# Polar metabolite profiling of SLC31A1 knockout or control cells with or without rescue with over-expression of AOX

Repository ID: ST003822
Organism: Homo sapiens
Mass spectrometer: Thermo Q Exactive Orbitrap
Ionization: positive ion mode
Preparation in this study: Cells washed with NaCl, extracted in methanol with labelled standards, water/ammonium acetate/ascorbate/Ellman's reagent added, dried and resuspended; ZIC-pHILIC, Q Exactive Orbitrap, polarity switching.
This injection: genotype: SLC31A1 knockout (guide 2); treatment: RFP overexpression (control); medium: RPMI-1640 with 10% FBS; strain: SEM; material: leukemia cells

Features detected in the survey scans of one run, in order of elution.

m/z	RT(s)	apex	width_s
313.102	321	4.7e4	50
245.113	321	4.0e4	31
294.116	321	3.1e4	24
167.107	321	2.8e4	16
361.123	323	7.9e4	31
288.107	323	7.1e4	44
366.074	323	4.6e4	28
94.065	323	3.9e4	49
227.055	323	3.7e4	34
256.093	323	3.6e4	24
127.087	323	3.5e4	22
140.071	323	3.4e4	75
402.095	323	3.3e4	13
115.050	323	2.8e4	15
76.076	323	2.8e4	13
135.102	323	2.7e4	59
251.095	323	2.5e4	46
158.045	324	1.1e5	24
182.067	324	7.9e4	27
212.055	324	3.2e4	41
204.119	324	3.1e4	18
175.148	324	2.6e4	15
266.088	326	3.4e4	10
315.070	326	3.2e4	22
90.547	326	3.2e4	24
207.018	327	3.2e4	31
157.097	327	3.0e4	33
178.036	327	2.9e4	25
249.108	327	2.7e4	12
384.294	327	2.7e4	21
159.157	327	2.6e4	15
208.170	327	2.5e4	15
173.056	329	1.2e5	38
130.086	329	1.1e5	25
112.051	329	5.7e4	24
362.080	329	4.8e4	49
217.118	330	9.1e4	31
289.072	330	8.6e4	27
277.091	330	5.1e4	28
292.113	330	4.4e4	35
